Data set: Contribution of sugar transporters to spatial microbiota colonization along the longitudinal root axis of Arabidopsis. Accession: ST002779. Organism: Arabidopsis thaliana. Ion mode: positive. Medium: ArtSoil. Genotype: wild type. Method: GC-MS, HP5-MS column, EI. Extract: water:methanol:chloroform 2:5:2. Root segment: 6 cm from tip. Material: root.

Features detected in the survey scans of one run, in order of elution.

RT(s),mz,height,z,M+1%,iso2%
316,104.050,8.7e3,-,-,-
316,70.018,5.3e3,-,-,-
316,137.047,2.9e3,-,-,-
316,120.028,2.8e3,-,-,-
316,131.061,1.0e4,-,-,-
316,150.051,3.8e3,-,-,-
317,127.021,1.1e4,-,-,-
317,176.088,3.3e3,-,-,-
317,131.034,1.8e4,-,-,-
317,192.108,4.1e3,-,-,-
317,250.989,1.9e4,1,20,15
317,249.982,1.7e4,-,-,-
317,176.986,9.5e3,-,-,-
317,124.994,9.1e3,-,-,-
317,192.001,7.9e3,-,-,-
317,285.039,7.8e3,1,23,-
317,126.013,7.0e3,-,-,-
317,193.979,6.6e3,-,-,-
317,102.964,6.4e3,-,-,-
317,234.966,6.2e3,-,-,-
317,162.966,5.4e3,1,18,-
317,115.001,5.3e3,-,-,-
317,133.511,5.2e3,-,-,-
317,194.978,5.0e3,1,15,-
317,117.016,4.7e3,-,-,-
317,125.494,2.9e3,-,-,-
318,175.036,1.5e4,-,-,-
318,189.016,1.4e4,-,-,-
318,262.109,1.1e4,-,-,-
318,119.032,7.3e3,-,-,-
318,178.988,7.0e3,-,-,-
318,118.994,6.1e3,-,-,-
318,202.998,5.3e3,-,-,-
318,299.054,4.9e3,1,29,-
318,164.974,4.4e3,-,-,-
318,174.041,3.2e3,-,-,-
318,190.016,2.9e3,-,-,-
318,159.111,4.7e3,-,-,-
318,206.041,4.4e3,-,-,-
318,132.046,3.4e3,-,-,-
319,160.040,9.6e3,-,-,-
322,132.078,8.3e3,-,-,-
322,144.079,3.6e3,-,-,-
322,159.104,3.4e3,-,-,-
324,207.031,3.5e3,-,-,-
325,155.049,5.7e3,-,-,-
325,81.032,5.6e3,-,-,-
326,117.069,7.8e3,-,-,-
326,89.040,2.4e4,1,10,12
326,69.068,1.2e4,1,9,-
326,84.092,5.4e3,-,-,-
326,83.083,3.4e3,-,-,-
328,83.004,1.9e4,-,-,-
328,85.020,7.8e3,-,-,-
328,70.017,4.1e3,-,-,-
328,98.026,3.8e3,-,-,-
328,129.073,3.5e3,-,-,-
328,84.024,6.7e3,-,-,-
328,207.028,1.0e4,-,-,-
330,144.045,1.1e4,1,10,-
330,100.055,6.5e3,-,-,-
330,116.050,1.3e4,-,-,-
330,88.019,6.2e3,-,-,-
330,129.035,4.2e3,-,-,-
331,265.014,6.5e3,-,-,-
331,248.983,3.7e3,1,24,28
333,67.053,1.2e4,1,8,-
333,82.076,1.1e4,-,-,-
333,83.083,8.1e3,-,-,-
333,69.068,1.3e4,1,11,-
333,84.091,5.6e3,-,-,-
334,61.010,1.7e4,-,-,-
334,119.073,2.0e4,1,12,-
334,73.123,1.9e4,-,-,-
338,71.084,3.1e3,-,-,-
342,102.070,6.4e3,-,-,-
344,136.048,3.2e3,-,-,-
345,160.075,2.1e4,1,13,5
345,86.057,2.0e4,1,11,-
345,75.103,1.3e4,-,-,-
345,142.064,1.1e4,-,-,-
345,116.050,4.4e3,-,-,-
345,100.054,3.6e3,-,-,-
345,130.166,3.1e3,-,-,-
345,174.090,3.1e3,-,-,-
345,89.034,5.3e3,-,-,-
345,131.083,2.5e4,-,-,-
349,88.055,9.1e3,-,-,-
349,160.098,5.0e3,-,-,-
349,89.040,4.0e3,-,-,-
349,167.069,1.8e4,1,20,5
349,97.043,4.8e3,-,-,-
349,137.025,3.6e3,-,-,-
349,83.029,3.3e3,-,-,-
349,95.029,3.0e3,-,-,-
350,122.002,1.4e4,1,11,6
351,190.997,1.5e4,1,18,-
351,225.037,1.3e4,1,22,13
351,279.064,7.4e3,-,-,-
351,247.003,5.8e3,-,-,-
351,193.007,4.1e3,-,-,-
351,263.033,4.1e3,-,-,-
351,189.016,3.8e3,1,19,-
351,176.983,2.9e3,-,-,-
352,154.029,3.1e3,-,-,-
356,83.047,3.4e3,-,-,-
358,174.054,1.6e4,1,12,-
358,74.016,5.0e3,-,-,-
358,89.040,4.0e3,-,-,-
361,71.083,8.3e3,-,-,-
361,151.053,5.1e3,1,18,9
361,85.099,4.0e3,1,13,-
361,70.075,2.9e3,-,-,-
363,247.002,1.5e4,1,28,21
363,210.023,1.4e4,-,-,-
363,263.033,1.0e4,-,-,-
363,133.012,9.6e3,-,-,-
363,189.017,9.0e3,-,-,-
363,176.983,6.7e3,1,20,-
363,133.041,6.5e3,-,-,-
363,265.044,5.6e3,1,26,-
363,211.016,5.0e3,-,-,-
363,117.018,4.7e3,-,-,-
363,162.966,3.4e3,-,-,-
363,118.996,2.9e3,-,-,-
363,279.064,2.0e4,-,-,-
363,280.064,6.3e3,-,-,-
363,203.031,3.4e3,-,-,-
363,264.034,3.3e3,-,-,-
363,115.001,2.9e3,-,-,-
364,72.037,2.1e4,-,-,-
364,131.064,1.7e4,-,-,-
364,64.010,1.6e4,-,-,-
364,60.023,1.5e4,-,-,-
364,63.005,1.4e4,-,-,-
364,77.099,1.3e4,-,-,-
364,187.084,1.1e4,1,14,-
364,75.102,1.0e4,-,-,-
364,118.045,9.8e3,-,-,-
364,88.054,6.8e3,-,-,-
364,132.061,5.3e3,-,-,-
364,100.018,4.9e3,-,-,-
364,104.011,4.6e3,-,-,-
364,91.031,4.2e3,-,-,-
364,88.016,3.8e3,-,-,-
365,71.084,3.2e3,-,-,-
366,148.170,4.4e3,-,-,-
366,192.085,2.3e4,-,-,-
366,150.050,1.1e4,-,-,-
366,175.056,8.5e3,-,-,-
366,101.038,8.4e3,-,-,-
366,66.520,6.5e3,-,-,-
366,203.050,6.2e3,-,-,-
366,67.016,4.9e3,-,-,-
366,70.020,3.7e3,-,-,-
366,88.033,1.4e4,-,-,-
366,75.102,1.4e4,-,-,-
366,61.010,1.1e4,-,-,-
366,129.034,9.5e3,-,-,-
366,193.084,8.3e3,1,17,-
366,115.002,7.0e3,-,-,-
366,151.040,6.4e3,-,-,-
366,103.001,5.7e3,-,-,-
366,87.024,3.3e3,-,-,-
367,129.069,9.8e3,-,-,-
367,143.048,4.2e3,-,-,-
367,173.094,5.7e3,1,14,-
368,201.066,4.5e3,-,-,-
368,115.054,2.5e4,1,13,-
368,168.059,7.9e3,1,11,-
368,118.045,7.3e3,-,-,-
368,108.022,6.6e3,-,-,-
368,133.078,5.7e3,-,-,-
368,242.075,3.6e3,-,-,-
369,128.084,3.0e3,-,-,-
370,221.079,6.1e3,1,24,16
372,117.034,2.5e4,-,-,-
372,131.045,1.3e4,-,-,-
372,75.102,1.2e4,-,-,-
372,129.034,6.8e3,-,-,-
372,132.055,3.9e3,-,-,-
372,81.067,3.6e3,-,-,-
374,131.061,4.5e3,-,-,-
375,131.031,9.3e3,-,-,-
375,177.071,1.1e4,-,-,-
376,66.019,1.2e4,-,-,-
376,131.034,1.1e4,-,-,-
376,133.041,6.8e3,-,-,-
376,161.076,4.2e3,1,20,11
376,150.049,3.0e3,-,-,-
376,207.027,2.2e4,-,-,-
376,237.041,8.3e3,1,24,-
376,281.096,7.5e3,1,28,16
376,193.007,7.2e3,-,-,-
376,209.016,6.2e3,-,-,-
376,208.027,4.8e3,-,-,-
376,190.995,3.0e3,1,22,-
377,79.120,5.3e3,-,-,-
383,156.079,4.9e3,-,-,-
383,146.066,4.0e3,-,-,-
383,154.027,3.4e3,-,-,-
384,100.084,2.9e3,-,-,-
384,71.059,8.6e3,-,-,-
384,128.078,6.4e3,-,-,-
384,217.067,5.7e3,-,-,-
385,131.033,9.6e3,-,-,-
385,170.020,3.7e3,-,-,-
387,173.095,1.6e4,1,13,5
387,117.069,1.1e4,-,-,-
387,155.084,1.0e4,1,16,-
387,115.054,6.9e3,1,12,-
387,144.092,5.4e3,1,17,-
387,131.069,4.7e3,-,-,-
387,81.068,4.5e3,-,-,-
387,154.028,1.1e4,1,11,-
388,118.045,3.1e3,-,-,-
390,131.035,9.3e3,-,-,-
390,113.093,1.6e4,1,8,-
390,95.083,7.0e3,1,10,-
390,201.124,5.2e3,1,17,6
391,71.083,5.9e3,-,-,-
392,105.031,1.9e4,1,10,-
392,136.046,5.2e3,1,9,-
393,187.146,5.6e3,-,-,-
393,103.053,4.5e3,-,-,-
394,244.037,2.6e4,1,15,9
394,151.037,1.7e4,-,-,-
394,274.046,3.6e3,1,20,-
394,151.993,3.4e3,-,-,-
394,100.055,2.8e3,-,-,-
395,190.102,4.5e3,-,-,-
395,103.013,3.1e3,-,-,-
395,204.082,1.7e4,1,19,11
395,131.034,1.1e4,-,-,-
402,147.169,4.2e3,-,-,-
403,131.035,7.5e3,-,-,-
405,97.086,1.4e4,1,10,-
405,154.118,1.4e4,1,13,-
405,83.082,1.2e4,1,11,-
405,155.011,9.9e3,1,15,8
405,124.108,9.5e3,1,12,-
405,240.025,8.5e3,1,17,-
405,169.141,7.6e3,1,15,-
405,225.052,6.8e3,-,-,-
405,332.067,5.5e3,1,26,11
405,278.098,5.2e3,1,26,13
405,69.067,5.1e3,-,-,-
405,67.052,5.1e3,-,-,-
405,81.067,4.8e3,-,-,-
405,105.014,4.7e3,-,-,-
405,96.081,4.2e3,-,-,-
405,88.017,4.0e3,-,-,-
405,94.063,3.8e3,-,-,-
405,122.094,3.5e3,-,-,-
405,141.110,2.9e3,-,-,-
405,102.070,1.4e4,-,-,-
405,139.131,1.2e4,1,12,-
405,82.064,9.4e3,-,-,-
405,131.031,8.2e3,-,-,-
405,126.087,4.8e3,-,-,-
405,221.078,4.5e3,-,-,-
405,87.065,4.1e3,-,-,-
405,111.102,3.3e3,-,-,-
405,95.079,2.8e3,-,-,-
408,325.105,1.3e4,1,32,18
408,265.013,8.4e3,1,30,-
408,207.026,7.1e3,-,-,-
408,248.981,6.0e3,1,18,22
408,267.002,3.6e3,-,-,-
409,228.059,4.4e3,-,-,-
409,97.087,1.3e4,1,9,-
409,154.118,1.2e4,1,10,-
409,94.063,4.1e3,-,-,-
409,96.081,3.6e3,-,-,-
409,87.065,3.4e3,-,-,-
409,111.102,2.9e3,-,-,-
409,122.094,2.9e3,-,-,-
409,83.083,1.2e4,1,12,-
409,139.131,1.0e4,1,12,-
409,124.108,8.8e3,1,12,-
409,82.064,8.7e3,-,-,-
409,169.141,7.6e3,1,12,-
409,67.052,4.9e3,-,-,-
409,81.066,4.5e3,-,-,-
409,126.088,4.3e3,-,-,-
409,141.111,3.2e3,-,-,-
410,100.035,5.2e3,-,-,-
411,115.059,2.9e3,-,-,-
414,145.065,4.2e3,-,-,-
414,173.059,3.0e3,-,-,-
415,125.039,9.5e3,-,-,-
415,169.028,5.2e3,-,-,-
416,225.055,5.7e3,1,19,-
416,221.080,3.5e3,-,-,-
418,152.049,1.1e4,1,17,5
418,167.073,2.8e3,1,16,9
421,189.064,4.2e3,-,-,-
421,147.465,4.0e3,-,-,-
421,103.000,2.5e4,-,-,-
421,88.027,2.4e4,-,-,-
421,70.020,2.0e4,-,-,-
421,104.047,2.0e4,-,-,-
421,118.026,2.0e4,-,-,-
421,105.021,1.8e4,-,-,-
421,188.052,1.8e4,-,-,-
421,164.074,1.7e4,-,-,-
421,175.046,1.6e4,-,-,-
421,71.029,1.6e4,-,-,-
421,116.015,1.3e4,-,-,-
421,158.006,1.1e4,1,19,-
421,136.042,1.1e4,-,-,-
421,113.021,1.0e4,-,-,-
421,143.991,9.5e3,1,17,-
421,176.038,8.4e3,-,-,-
421,86.970,7.7e3,-,-,-
421,99.014,6.9e3,-,-,-
421,121.023,6.8e3,-,-,-
421,87.002,6.1e3,-,-,-
421,63.000,5.9e3,-,-,-
421,165.059,5.9e3,-,-,-
421,129.974,5.7e3,-,-,-
421,66.520,5.4e3,-,-,-
421,104.000,5.3e3,-,-,-
421,144.063,5.1e3,-,-,-
421,147.436,4.6e3,-,-,-
421,114.020,4.4e3,-,-,-
421,113.944,3.9e3,-,-,-
421,137.031,3.7e3,-,-,-
421,129.051,3.6e3,-,-,-
421,79.506,3.3e3,-,-,-
421,84.996,3.2e3,-,-,-
421,67.016,3.8e3,-,-,-
421,106.023,3.0e3,-,-,-
422,153.989,9.2e3,-,-,-
422,285.004,6.3e3,1,23,19
422,177.071,4.6e3,-,-,-
422,219.082,4.4e3,-,-,-
422,281.045,4.0e3,1,30,19
422,250.966,1.8e4,-,-,-
422,339.032,1.8e4,1,35,23
422,248.984,1.3e4,-,-,-
422,323.001,1.3e4,1,33,-
422,269.989,1.0e4,-,-,-
422,190.997,8.2e3,-,-,-
422,192.983,7.0e3,-,-,-
422,359.059,7.0e3,-,-,-
422,222.933,6.2e3,-,-,-
422,325.009,5.8e3,1,27,21
422,251.966,4.8e3,-,-,-
422,270.985,4.4e3,-,-,-
422,265.014,4.4e3,-,-,-
422,249.983,4.2e3,-,-,-
422,236.951,4.1e3,-,-,-
422,154.489,3.4e3,-,-,-
422,176.982,3.1e3,-,-,-
422,155.049,1.8e4,-,-,-
422,252.971,5.2e3,-,-,-
422,111.060,3.3e3,-,-,-
422,207.027,8.1e3,1,21,17
422,81.032,4.7e3,-,-,-
423,113.081,5.8e3,1,13,-
423,157.088,5.0e3,1,15,-
423,117.046,7.3e3,-,-,-
424,262.143,4.5e3,-,-,-
424,133.045,3.5e3,-,-,-
425,111.066,4.5e3,-,-,-
425,71.048,7.8e3,-,-,-
425,101.040,4.7e3,-,-,-
425,82.065,2.8e3,-,-,-
427,131.066,3.5e3,-,-,-
427,117.069,5.3e3,-,-,-
428,137.057,4.8e3,-,-,-
429,86.095,1.6e4,1,6,-
429,152.050,6.2e3,1,14,-
429,135.050,2.8e3,-,-,-
430,355.063,2.2e4,1,36,23
430,266.994,1.8e4,1,24,24
430,131.035,6.8e3,-,-,-
431,85.038,4.4e3,-,-,-
433,131.035,7.4e3,-,-,-
433,191.088,5.4e3,1,19,-
433,117.068,5.0e3,-,-,-
434,157.064,9.4e3,1,15,6
436,131.038,7.7e3,-,-,-
436,187.110,1.1e4,1,18,-
436,117.034,1.0e4,-,-,-
436,129.034,2.9e3,-,-,-
438,355.061,7.9e3,1,36,28
438,131.034,7.4e3,-,-,-
438,266.992,6.9e3,1,30,22
438,266.995,6.5e3,-,-,-
439,131.030,7.5e3,-,-,-
441,106.063,1.2e4,-,-,-
441,195.103,8.5e3,1,18,6
441,178.064,5.7e3,-,-,-
441,82.528,4.8e3,1,9,-
441,150.062,3.5e3,-,-,-
441,179.070,3.0e3,-,-,-
441,135.042,3.1e3,-,-,-
441,104.047,2.8e3,-,-,-
